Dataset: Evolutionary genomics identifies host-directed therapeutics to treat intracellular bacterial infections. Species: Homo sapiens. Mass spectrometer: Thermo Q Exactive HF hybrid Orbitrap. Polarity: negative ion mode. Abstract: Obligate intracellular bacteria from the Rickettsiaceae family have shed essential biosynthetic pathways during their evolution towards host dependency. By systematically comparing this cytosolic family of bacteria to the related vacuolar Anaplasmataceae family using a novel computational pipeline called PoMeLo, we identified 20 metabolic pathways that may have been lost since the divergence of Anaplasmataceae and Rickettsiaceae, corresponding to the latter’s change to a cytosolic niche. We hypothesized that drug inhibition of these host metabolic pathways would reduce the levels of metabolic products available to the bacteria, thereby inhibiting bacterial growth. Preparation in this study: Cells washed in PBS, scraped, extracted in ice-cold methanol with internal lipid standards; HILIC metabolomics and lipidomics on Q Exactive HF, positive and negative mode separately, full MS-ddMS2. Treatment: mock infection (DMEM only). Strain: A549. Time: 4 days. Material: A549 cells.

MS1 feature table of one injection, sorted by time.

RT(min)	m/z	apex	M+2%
8.67	1367.9002	1.1e6	-
8.67	724.6471	7.6e5	-
8.67	940.7391	6.6e5	-
8.67	672.4569	4.3e5	-
8.67	766.6570	2.5e5	-
8.67	1471.9629	2.2e5	-
8.68	788.6454	1.0e6	-
8.68	809.4288	5.3e5	-
8.68	739.6679	5.3e5	-
8.68	914.7859	4.0e5	-
8.68	926.7246	3.8e5	-
8.68	1066.8150	3.2e5	-
8.68	728.5578	3.0e5	-
8.68	1358.2886	2.8e5	-
8.68	729.5621	2.5e5	-
8.68	988.8367	2.0e5	-
8.68	704.6578	1.0e6	-
8.68	960.8078	6.1e5	-
8.68	974.8239	4.4e5	-
8.68	946.7919	1.8e5	-
8.69	718.6742	1.4e6	13
8.69	672.9584	4.0e5	-
8.69	730.5571	2.6e5	-
8.69	1010.2843	2.3e5	-
8.69	418.3258	2.1e5	-
8.70	1348.9283	1.1e6	-
8.70	701.6581	3.7e5	-
8.70	746.5989	2.5e5	-
8.70	915.7901	2.4e5	-
8.70	413.2910	1.9e5	-
8.71	988.7759	6.3e5	-
8.71	961.8121	3.5e5	-
8.71	975.8265	3.0e5	-
8.71	970.7487	2.0e5	-
8.71	223.0279	1.8e5	-
8.71	1475.9140	4.1e5	53
8.71	1409.9524	3.6e5	-
8.71	1456.9121	2.5e5	-
8.71	343.2480	2.4e5	-
8.72	301.7886	1.0e6	-
8.72	342.9972	3.1e5	-
8.72	1443.9307	2.7e5	-
8.73	342.9838	4.2e5	-
8.73	989.7796	3.8e5	-
8.73	343.2348	3.3e5	-
8.73	1372.7411	2.7e5	-
8.75	1478.8993	2.0e5	-
8.76	916.7400	6.9e5	-
8.76	938.7605	2.9e5	-
8.76	945.7369	2.6e5	-
8.76	619.4624	2.4e5	-
8.76	1457.9170	2.3e5	-
8.76	710.4722	1.8e5	-
8.77	903.7271	2.7e5	-
8.78	942.7562	3.8e5	-
8.78	928.7401	3.6e5	-
8.78	876.7086	1.9e5	-
8.80	349.4878	2.7e5	-
8.80	890.7247	2.7e5	-
8.80	1435.8945	2.4e5	-
8.81	1448.9669	1.3e6	-
8.81	301.7930	5.7e5	-
8.81	349.5014	2.0e5	-
8.81	1399.1538	1.9e5	-
8.82	1501.9327	3.7e5	-
8.82	698.4722	1.3e6	-
8.82	349.7386	2.3e5	-
8.83	812.6560	1.6e6	-
8.83	1482.9282	2.5e5	-
8.83	1504.9143	2.0e5	-
8.83	1469.9477	1.9e5	-
8.85	814.6646	3.0e5	-
8.85	739.6553	2.0e5	-
8.86	838.6713	8.6e5	16
8.87	1447.9616	1.6e6	-
8.87	1382.9197	2.3e5	-
8.87	894.6560	2.2e5	-
8.87	1006.7854	1.9e5	-
8.88	711.6708	4.8e5	-
8.88	301.7866	3.4e5	-
8.89	696.6531	6.4e5	-
8.90	1359.9336	1.6e6	38
8.90	713.6430	1.6e6	15
8.90	710.6676	9.9e5	-
8.90	711.4804	5.7e5	-
8.90	686.6237	4.0e5	46
8.91	1527.9492	3.2e5	-
8.91	1381.9159	2.6e5	-
8.91	842.6658	9.4e5	-
8.91	738.6456	4.9e5	-
8.91	692.9741	2.3e5	-
8.91	626.5485	2.1e5	-
8.93	1436.9719	2.7e5	-
8.94	680.6573	1.3e6	18
8.94	683.6321	8.3e5	11
8.94	1033.8054	2.4e5	-
8.94	1407.9321	1.0e6	45
8.94	666.6420	9.5e5	13
8.94	394.2630	7.1e5	-
8.94	692.4722	3.1e5	-
8.94	633.3441	2.4e5	-
8.94	758.6711	2.0e5	-
8.95	663.6438	3.8e5	-
8.96	1473.9783	7.9e5	-
8.96	1032.8032	3.5e5	-
8.96	852.6423	2.2e5	-
8.96	675.3907	3.3e5	-
8.96	824.6205	2.1e5	-
8.97	662.6463	3.9e5	-
8.98	705.6526	9.6e5	-
8.98	692.6573	8.1e5	-
8.98	1471.9623	6.7e5	-
8.98	982.7900	4.3e5	-
8.98	971.7534	4.2e5	-
8.98	751.6593	2.2e5	-
8.98	598.5173	2.2e5	-
8.99	932.7349	1.7e6	23
8.99	752.6797	1.0e6	-
8.99	728.6318	8.4e5	44
8.99	984.7640	7.6e5	28
8.99	738.6640	6.0e5	20
8.99	1414.9762	5.2e5	-
8.99	746.6799	5.1e5	16
8.99	367.2441	5.1e5	-
8.99	1000.7213	2.1e5	-
8.99	776.6897	1.8e5	-
8.99	918.7190	1.1e6	23
8.99	822.6175	8.3e5	-
8.99	508.3498	6.1e5	-
8.99	1433.9473	5.4e5	-
8.99	776.6406	2.5e5	-
8.99	935.7058	2.2e5	-
8.99	1008.8030	2.0e5	-
9.00	970.7497	4.9e5	-
9.00	1014.7376	2.3e5	-
9.00	936.7069	2.1e5	-
9.00	395.2657	2.0e5	-
9.02	780.5678	6.4e5	-
9.02	301.7880	4.5e5	-
9.02	961.7206	2.3e5	-
9.02	960.7577	5.1e5	-
9.02	1040.7529	2.8e5	-
9.02	1026.7378	2.7e5	25
9.02	1369.9155	2.2e5	-
9.02	676.3931	2.0e5	-
9.02	369.2411	2.0e5	-
9.05	941.7347	2.0e5	-
9.05	1347.9335	1.6e6	37
9.07	1396.9341	1.6e6	-
9.07	1437.9898	1.0e6	36
9.07	301.7877	7.2e5	-
9.07	880.6819	3.2e5	-
9.07	1350.9434	2.0e5	-
9.08	686.9735	7.2e5	-
9.08	1484.9432	2.8e5	-
9.08	343.4880	1.9e5	-
9.09	723.6153	4.2e5	-
9.09	595.5427	2.2e5	-
9.09	724.9895	2.1e5	-
9.09	662.5377	2.0e5	-
9.09	329.2487	1.9e5	-
9.10	686.4718	7.5e5	-
9.10	1400.1668	6.2e5	-
9.10	359.1535	2.3e5	-
9.11	301.7935	1.1e6	-
9.11	777.5936	5.1e5	-
9.11	1503.9437	3.7e5	-
9.11	882.6961	2.6e5	-
9.11	720.6165	2.4e5	-
9.11	850.6363	2.2e5	-
9.11	349.9916	9.4e5	-
9.11	350.2423	7.7e5	-
9.11	350.0053	6.9e5	-
9.11	298.1299	6.6e5	-
9.11	1399.7616	6.6e5	-
9.11	344.1354	6.4e5	-
9.11	350.2562	5.4e5	-
9.11	256.0830	3.3e5	-
9.11	1400.2240	2.1e5	-
9.12	737.6314	5.4e5	-
9.13	1504.9521	3.8e5	-
9.13	672.4166	2.1e5	-
9.14	459.3272	2.4e5	-
9.14	749.6311	1.4e6	17
9.14	301.7896	9.3e5	-
9.14	416.3100	3.8e5	-
9.15	763.6468	1.6e6	15
9.15	746.6321	7.1e5	21
9.16	893.6822	2.8e5	-
9.16	763.5783	2.4e5	-
9.16	465.3255	2.2e5	-
9.17	775.6472	5.5e5	-
9.17	789.6626	4.4e5	-
9.17	831.6596	2.1e5	-
9.17	706.6730	1.1e6	16
9.18	772.6473	2.2e5	-
9.19	720.6892	1.4e6	14
9.19	301.7865	5.4e5	-
9.19	356.4955	4.4e5	-
9.19	356.7463	4.0e5	-
9.19	356.5096	3.4e5	-
9.19	356.7603	3.0e5	-
9.19	1463.9304	2.4e5	-
9.19	1427.1508	2.0e5	-
9.20	1426.7770	2.9e5	-
9.20	713.4911	8.5e5	-
9.20	703.6736	3.3e5	-
9.20	713.9932	2.8e5	-
9.21	1529.9630	3.6e5	-
9.21	1427.1920	2.7e5	-
9.21	634.6513	2.0e5	-
9.22	621.4741	1.9e5	-
9.22	928.7395	2.9e5	-
9.23	670.6287	4.6e5	35
9.23	1510.9585	2.4e5	-
9.23	1464.9339	2.1e5	-
9.23	851.4759	2.1e5	-
9.24	719.6681	9.0e5	-
9.24	942.7557	3.5e5	-
9.24	1531.9666	1.9e5	-
9.25	1475.9912	1.4e6	-
9.25	1361.9497	2.1e5	-
9.25	1532.9456	2.0e5	-
9.25	966.7918	1.9e5	-
9.25	725.4953	6.8e5	-
9.25	929.7434	2.2e5	-
9.26	853.4468	1.2e6	16
9.26	850.4723	4.8e5	-
9.26	836.4562	4.6e5	-
9.27	676.6603	4.2e5	-
9.27	1409.9470	4.1e5	-
9.27	665.5370	2.0e5	-
9.28	712.6393	1.1e6	37
9.28	944.7701	2.3e5	-
9.28	836.6473	2.1e5	-
9.29	1555.9801	2.5e5	-
9.29	816.6783	2.0e5	-
9.29	930.7543	2.0e5	-
9.30	1410.9514	2.8e5	-
9.30	1518.9679	2.8e5	-
9.31	1556.9843	2.0e5	-
9.32	706.4879	4.4e5	-
9.32	1498.9579	1.9e5	-
9.33	1435.9633	1.6e6	-
9.33	863.6938	4.7e5	24
9.33	1517.9644	2.4e5	-
9.34	706.9895	4.6e5	-
9.34	1465.0012	2.6e5	-
9.34	918.7556	2.1e5	35
9.35	804.4670	1.1e6	14
9.35	507.5148	1.0e6	-
9.35	367.2441	5.8e5	-
9.35	1499.9932	4.9e5	99
9.35	586.3279	1.9e5	-
9.36	394.2630	8.1e5	-
9.36	1359.9709	2.2e5	-
9.36	894.6548	2.1e5	-
9.37	822.6150	9.0e5	31
9.37	780.5678	8.1e5	23
9.37	508.3498	5.5e5	-
9.37	369.2409	2.4e5	-
9.37	633.3443	2.3e5	-
9.37	840.6870	7.1e5	19
9.37	675.3909	3.0e5	-
9.37	626.5489	2.2e5	-
9.38	1461.9783	7.1e5	64
9.39	795.5968	1.9e5	-
9.40	598.5174	2.2e5	-
9.40	1397.9470	5.7e5	-
9.41	1504.0277	3.7e5	32
9.41	301.7859	3.0e5	-
9.42	1349.9499	2.0e5	-
9.42	1406.9956	1.9e5	-
9.43	1513.9763	2.5e5	-
9.44	700.4873	8.0e5	-
9.44	1466.0211	6.5e5	-
9.44	350.4957	2.1e5	-
9.44	350.7469	1.9e5	-
9.47	357.5009	3.1e5	-
9.47	1533.9827	2.3e5	-
9.48	301.7972	5.1e5	-
9.48	357.2644	4.5e5	-
9.48	778.5962	3.2e5	-
9.49	1427.7884	5.8e5	-
9.49	714.4989	1.6e6	-
9.49	356.9994	7.4e5	-
9.49	357.2502	7.1e5	-
9.49	357.0138	5.4e5	-
9.49	1512.9731	3.2e5	-
9.49	1427.7297	2.0e5	-
9.50	708.6887	9.5e5	15
9.50	715.0001	5.6e5	-
9.50	401.2908	3.7e5	-
9.50	759.6180	2.3e5	-
9.51	694.6727	7.1e5	-
9.51	1428.2059	5.5e5	37
9.51	1532.9824	4.7e5	-
9.51	691.6736	2.3e5	-
9.51	961.7685	1.9e5	-
9.51	316.1041	2.8e5	-
9.51	1465.9441	2.7e5	-
9.51	935.7309	2.1e5	-
9.53	1531.9788	3.7e5	-
9.53	960.7648	2.8e5	-
9.54	726.5038	1.1e6	-
9.54	946.7501	2.1e5	-
9.54	301.7912	9.6e5	-
9.54	363.5033	2.3e5	-
9.55	1027.8446	2.6e5	-
9.56	363.7542	1.9e5	-
9.57	986.7810	3.5e5	26
9.57	1557.9959	3.0e5	-
9.57	972.7648	2.4e5	-
9.58	1013.8289	2.2e5	-
9.58	1534.9629	1.9e5	-
9.58	1028.8474	1.9e5	-
9.59	1538.9882	2.2e5	63
9.60	301.7868	3.5e5	-
9.60	1389.9803	3.4e5	43
9.62	1415.9971	1.7e6	-
9.62	780.5677	4.7e5	26
9.62	1561.9744	1.9e5	-
9.63	1502.0095	8.1e5	53
9.63	739.5115	1.9e5	-
9.64	1437.9778	3.3e5	-
9.65	765.6628	5.4e5	-
9.65	748.6474	2.2e5	-
9.65	720.5039	2.3e5	-
9.66	791.6787	1.1e6	-
9.66	822.6149	1.1e6	31
9.66	774.6634	4.8e5	18
9.66	675.3910	3.3e5	-
9.67	1463.9944	1.3e6	42
9.67	777.6627	8.8e5	20
9.67	508.3499	5.5e5	-
9.67	794.6534	4.1e5	18
9.67	894.6536	2.3e5	38
9.67	1506.0429	2.2e5	-
9.68	768.6375	3.2e5	16
9.68	767.6342	2.3e5	-
9.68	884.7135	2.1e5	-
9.68	1545.9965	2.3e5	69
9.68	598.5173	2.0e5	-
9.69	795.5966	2.5e5	-
9.70	509.3523	2.2e5	-
9.71	561.3040	2.3e5	-
9.71	1469.0333	6.5e5	17
9.71	472.2403	2.6e5	-
9.71	559.3481	2.4e5	-
9.71	1507.0474	2.1e5	-
9.71	1490.0086	1.9e5	-
9.72	1388.0018	3.8e5	-
9.73	1468.0308	7.0e5	-
9.73	751.6469	4.3e5	-
9.73	766.6660	3.0e5	-
9.75	1510.9581	1.9e5	51
9.76	862.6860	9.5e5	25
9.76	708.6889	5.2e5	13
9.76	1507.9740	3.1e5	47
9.76	722.7046	7.2e5	15
9.76	1377.9811	2.1e5	-
9.78	701.4945	2.8e5	-
9.78	705.6890	2.1e5	-
9.79	301.7906	5.5e5	-
9.79	881.4779	2.6e5	-
9.79	1533.9938	2.5e5	66
9.79	714.5035	4.6e5	-
9.80	864.4887	2.5e5	-
9.80	878.5045	2.5e5	-
9.82	1434.0258	4.6e5	-
9.82	1493.9731	3.1e5	-
9.82	727.5113	1.1e6	-
9.82	364.2580	2.3e5	-
9.84	301.7879	5.3e5	-
9.84	364.0072	2.8e5	-
9.84	364.0217	1.9e5	-
9.84	1457.2461	1.8e5	-
9.84	1560.0105	4.6e5	-
9.84	1541.0047	3.4e5	59
9.85	1494.9792	2.7e5	-
9.88	1562.9882	3.1e5	-
9.88	1561.0147	4.9e5	-
9.88	832.4982	3.7e5	-
9.89	1482.0414	1.4e6	43
9.90	301.7865	3.2e5	-
9.90	1504.0261	3.0e5	-
9.90	586.3276	2.2e5	-
9.90	561.3040	1.9e5	-
9.93	633.3441	2.2e5	-
9.94	1444.0286	5.0e5	47
9.94	1418.0125	3.0e5	41
9.95	535.5463	4.0e5	-
9.98	1492.0253	1.9e5	-
9.99	1472.0508	2.7e5	-
10.01	1470.0438	6.2e5	-
10.04	806.6278	2.5e5	-
10.09	821.6436	2.8e5	-
10.12	301.7930	3.0e5	-
10.12	805.6251	4.2e5	-
10.13	1432.0283	9.9e5	39
